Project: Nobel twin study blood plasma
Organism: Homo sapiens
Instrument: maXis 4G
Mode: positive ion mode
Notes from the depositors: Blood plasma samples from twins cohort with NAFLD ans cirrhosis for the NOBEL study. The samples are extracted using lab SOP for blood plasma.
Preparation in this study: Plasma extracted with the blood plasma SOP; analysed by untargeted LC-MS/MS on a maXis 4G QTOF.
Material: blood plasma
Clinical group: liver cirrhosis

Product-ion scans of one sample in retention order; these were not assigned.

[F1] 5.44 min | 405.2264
405.224:100 403.120:20 310.045:15 345.002:15 327.013:15 99.040:14 139.879:13 149.091:13 398.224:13 209.056:12 281.141:12 319.205:12 144.107:12 213.081:12

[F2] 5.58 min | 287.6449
184.073:100 279.141:50 104.109:42 162.947:27 240.097:27 259.115:24 180.956:22 125.004:17 210.970:17 81.069:17 118.919:16 279.047:14 249.099:14 279.298:13

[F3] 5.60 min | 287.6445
184.076:100 196.927:81 278.810:79 158.039:74 240.090:68 193.053:66 184.045:63 112.995:62 284.130:60 141.086:57 118.918:56 179.080:54 251.082:54 180.960:50

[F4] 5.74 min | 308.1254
308.124:100 184.072:7 175.113:5 140.913:5 165.086:5 163.073:5 260.132:4 274.910:4 189.040:3 127.109:3 266.955:3 199.111:3 222.844:2 234.072:2

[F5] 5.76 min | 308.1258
308.128:100 84.961:16 127.076:12 225.016:12 98.973:11 246.106:11 195.035:11 151.145:11 232.175:10 265.719:10 127.008:9 303.975:9 214.112:8 196.933:7

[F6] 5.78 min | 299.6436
184.076:100 104.109:93 198.970:81 240.028:59 258.050:58 177.055:53 129.053:50 165.126:50 167.046:50 154.942:48 170.841:46 237.076:45 214.935:42 171.846:41

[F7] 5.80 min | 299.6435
131.084:100 184.076:99 118.919:82 291.137:76 158.096:62 240.098:61 249.082:56 160.000:55 230.135:55 193.085:54 124.996:47 104.109:46 251.124:46 141.124:45

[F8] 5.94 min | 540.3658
184.073:100 540.369:71 104.106:22 86.097:9 185.074:8 105.109:6 365.318:5 124.997:5 522.347:4 498.479:4 367.283:4 395.218:4 258.112:3 461.326:3

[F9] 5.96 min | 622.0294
622.026:100 540.018:11 274.928:9 247.929:7 558.010:7 311.949:7 427.209:7 290.930:6 227.924:6 289.938:6 267.940:6 445.230:5 271.932:5 287.945:5

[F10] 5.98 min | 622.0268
622.027:100 445.227:15 245.937:7 477.980:7 247.934:6 413.976:5 244.928:5 269.143:5 290.928:5 377.160:4 208.965:4 212.917:4 243.936:4 331.959:4

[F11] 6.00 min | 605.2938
429.264:100 605.297:52 104.106:18 430.279:14 371.256:11 381.239:11 395.298:10 289.274:10 505.136:9 363.140:9 429.221:8 435.255:8 370.033:8 173.132:8

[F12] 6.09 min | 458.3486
458.351:100 85.027:29 414.032:23 144.099:22 440.327:18 354.421:17 144.848:17 81.069:16 315.265:16 342.169:14 390.084:14 192.194:14 216.948:14 241.197:13

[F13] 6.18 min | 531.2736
119.085:100 133.063:13 531.271:11 263.126:10 120.088:8 397.205:5 118.086:5 135.080:4 415.212:4 235.149:3 111.044:3 411.177:3

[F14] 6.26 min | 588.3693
184.074:100 588.366:43 571.357:35 570.354:28 568.349:23 115.052:17 393.742:15 275.987:14 533.343:13 198.141:13 307.223:13 468.926:13 84.960:12 121.098:12

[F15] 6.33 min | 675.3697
675.369:100 499.340:57 500.334:45 501.356:45 264.271:33 502.341:23 335.252:22 498.357:22 423.082:19 404.987:18 411.102:17 479.708:17 456.717:16 380.255:15

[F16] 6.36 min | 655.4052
165.093:100 443.350:76 425.342:30 203.106:18 163.114:18 442.339:17 461.358:16 301.240:15 421.161:15 444.376:15 205.126:14 445.348:14 477.351:14 561.247:14

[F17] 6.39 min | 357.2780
357.283:100 243.217:23 275.196:20 355.158:18 257.228:16 145.101:15 345.954:15 272.142:14 171.118:14 183.086:14 271.184:14 327.085:13 137.095:12 254.178:12

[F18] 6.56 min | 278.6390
95.086:100 104.105:100 86.096:95 184.071:89 136.931:84 112.989:62 190.968:59 172.957:54 164.121:53 184.990:47 222.213:46 119.926:43 162.940:40 179.085:39

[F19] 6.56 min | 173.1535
173.152:100 103.076:48 83.084:31 89.056:27 90.903:18 132.888:17 75.046:16 134.064:15 86.095:13 139.016:13 121.100:12 131.001:12 150.012:11 81.067:10

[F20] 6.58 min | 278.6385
184.073:100 112.993:83 104.106:61 219.056:54 136.931:50 272.954:46 170.958:42 180.961:40 109.100:39 180.076:36 203.058:36 86.095:35 149.098:34 154.984:33

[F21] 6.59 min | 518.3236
518.327:100 184.073:98 104.107:41 124.999:16 516.307:13 500.306:9 185.075:4 146.979:4 86.095:3 335.254:3 507.506:3 166.056:2 507.302:2 124.972:2

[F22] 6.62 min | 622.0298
622.028:100 104.107:15 564.295:11 475.997:8 540.007:7 300.288:6 333.946:5 619.400:5 558.018:5 184.077:5 270.924:5 505.231:4 212.918:4 274.928:4

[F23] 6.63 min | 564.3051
564.308:100 104.106:67 505.234:56 184.074:30 146.981:27 506.243:19 193.208:16 317.184:15 197.155:14 459.194:14 178.003:14 487.264:14 203.092:13 311.129:13

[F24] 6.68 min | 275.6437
256.003:100 86.096:83 237.992:75 184.072:69 109.100:57 240.100:55 170.912:35 160.030:31 257.154:31 271.102:28 165.033:26 223.903:25 192.951:24 206.980:24

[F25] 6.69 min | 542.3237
184.073:100 542.327:86 104.106:32 540.304:18 124.998:16 524.310:11 498.492:10 481.236:9 457.223:8 166.062:7 507.492:7 150.965:6 525.279:6 517.294:5

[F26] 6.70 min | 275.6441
272.148:100 237.229:92 237.992:86 184.069:83 255.999:65 240.097:62 162.978:54 175.960:54 274.121:52 209.086:50 165.975:49 179.822:46 219.043:45 274.056:45

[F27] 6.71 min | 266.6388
184.073:100 180.958:58 86.095:56 162.947:54 131.003:38 135.919:37 105.073:35 118.921:34 198.972:30 258.047:25 240.107:24 98.965:23 122.912:23 167.047:23

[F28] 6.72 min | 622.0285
622.032:100 619.386:14 540.011:13 165.093:9 309.948:7 229.921:6 477.980:6 361.276:6 159.019:5 445.368:5 619.282:5 287.939:5 265.945:5 283.021:5

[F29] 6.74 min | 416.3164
119.082:100 133.066:93 334.135:77 91.012:68 104.108:68 177.172:68 266.172:68 204.115:66 356.007:66 125.068:62 114.916:60 161.139:59 162.135:58 414.066:58

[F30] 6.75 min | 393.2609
393.261:100 110.070:9 124.993:8 93.067:7 224.003:7 391.242:7 276.141:7 149.021:6 195.119:6 359.174:6 125.130:6 289.974:6 215.087:6 124.870:5
